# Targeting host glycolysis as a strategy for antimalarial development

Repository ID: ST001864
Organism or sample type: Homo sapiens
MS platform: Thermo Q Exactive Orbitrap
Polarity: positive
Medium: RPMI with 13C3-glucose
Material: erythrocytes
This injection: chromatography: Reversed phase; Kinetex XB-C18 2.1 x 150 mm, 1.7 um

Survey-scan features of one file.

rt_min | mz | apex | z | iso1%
0.82 | 158.986 | 1.1e5 | - | -
0.82 | 111.985 | 1.0e5 | - | -
0.82 | 120.024 | 9.3e4 | - | -
0.82 | 74.063 | 8.6e4 | - | -
0.82 | 135.970 | 8.2e4 | - | -
0.82 | 217.003 | 7.6e4 | - | -
0.83 | 133.975 | 2.0e5 | - | -
0.83 | 141.952 | 6.3e4 | - | -
0.84 | 100.015 | 1.2e5 | - | -
0.86 | 185.989 | 6.9e4 | - | -
0.86 | 100.073 | 6.6e4 | - | -
0.86 | 327.008 | 5.5e4 | - | -
0.87 | 126.956 | 1.6e5 | - | -
0.87 | 97.515 | 9.1e4 | - | -
0.87 | 129.952 | 6.2e4 | - | -
0.87 | 146.118 | 5.5e4 | - | -
0.88 | 167.056 | 5.7e4 | - | -
0.88 | 180.915 | 5.4e4 | - | -
0.89 | 204.967 | 1.6e5 | - | -
0.89 | 180.990 | 9.2e4 | - | -
0.89 | 234.956 | 8.5e4 | - | -
0.89 | 282.910 | 6.4e4 | - | -
0.90 | 111.969 | 2.2e5 | - | -
0.90 | 118.968 | 1.8e5 | - | -
0.90 | 114.965 | 1.0e5 | - | -
0.90 | 241.884 | 9.8e4 | - | -
0.90 | 276.897 | 9.7e4 | - | -
0.90 | 129.979 | 8.8e4 | - | -
0.90 | 131.534 | 8.5e4 | - | -
0.90 | 146.935 | 6.5e4 | - | -
0.90 | 119.090 | 6.4e4 | - | -
0.90 | 171.113 | 6.4e4 | - | -
0.90 | 137.046 | 6.2e4 | - | -
0.90 | 151.937 | 6.0e4 | - | -
0.90 | 131.107 | 5.7e4 | - | -
0.90 | 95.061 | 5.5e4 | - | -
0.90 | 129.954 | 5.5e4 | - | -
0.91 | 89.507 | 2.4e5 | - | -
0.91 | 72.938 | 1.5e5 | - | -
0.91 | 111.522 | 8.1e4 | - | -
0.91 | 221.941 | 6.8e4 | - | -
0.91 | 142.959 | 6.8e4 | - | -
0.92 | 108.518 | 1.2e5 | - | -
0.92 | 78.000 | 6.5e4 | - | -
0.93 | 142.962 | 7.1e4 | - | -
0.97 | 122.060 | 2.1e5 | - | -
0.97 | 122.547 | 1.7e5 | - | -
0.97 | 313.429 | 6.1e4 | - | -
0.99 | 102.116 | 2.6e5 | - | -
0.99 | 203.007 | 2.5e5 | - | -
0.99 | 198.209 | 1.7e5 | - | -
0.99 | 181.988 | 1.5e5 | - | -
1.00 | 149.030 | 3.0e5 | - | -
1.00 | 177.024 | 2.7e5 | - | -
1.00 | 184.970 | 2.4e5 | - | -
1.00 | 114.988 | 2.1e5 | - | -
1.00 | 228.945 | 1.4e5 | - | -
1.00 | 156.975 | 1.3e5 | - | -
1.00 | 168.025 | 1.2e5 | - | -
1.00 | 87.535 | 1.1e5 | - | -
1.01 | 165.051 | 3.0e5 | - | -
1.01 | 170.066 | 2.8e5 | - | -
1.01 | 232.923 | 2.6e5 | - | -
1.01 | 186.061 | 2.6e5 | - | -
1.01 | 159.014 | 2.5e5 | - | -
1.01 | 95.546 | 2.4e5 | - | -
1.01 | 172.045 | 2.3e5 | - | -
1.01 | 92.026 | 2.2e5 | - | -
1.01 | 285.155 | 2.1e5 | - | -
1.01 | 89.546 | 2.1e5 | - | -
1.01 | 172.181 | 1.9e5 | - | -
1.01 | 170.030 | 1.9e5 | - | -
1.01 | 108.558 | 1.8e5 | - | -
1.01 | 175.045 | 1.8e5 | - | -
1.01 | 263.010 | 1.8e5 | - | -
1.01 | 288.956 | 1.7e5 | - | -
1.01 | 190.989 | 1.6e5 | - | -
1.01 | 132.051 | 1.6e5 | - | -
1.01 | 234.181 | 1.5e5 | - | -
1.01 | 147.025 | 1.5e5 | - | -
1.01 | 193.082 | 1.5e5 | - | -
1.01 | 158.012 | 1.4e5 | - | -
1.01 | 120.981 | 1.4e5 | - | -
1.01 | 160.028 | 1.3e5 | - | -
1.01 | 65.012 | 1.3e5 | - | -
1.01 | 184.961 | 1.3e5 | - | -
1.01 | 246.944 | 1.3e5 | - | -
1.01 | 200.040 | 1.2e5 | - | -
1.01 | 145.009 | 1.2e5 | - | -
1.01 | 231.971 | 1.2e5 | - | -
1.02 | 182.962 | 2.7e5 | - | -
1.02 | 114.559 | 2.4e5 | - | -
1.02 | 239.967 | 2.4e5 | - | -
1.02 | 309.974 | 2.3e5 | - | -
1.02 | 101.532 | 2.1e5 | - | -
1.02 | 268.948 | 2.0e5 | - | -
1.02 | 214.005 | 2.0e5 | - | -
1.02 | 183.062 | 2.0e5 | - | -
1.02 | 115.012 | 2.0e5 | - | -
1.02 | 96.535 | 1.9e5 | - | -
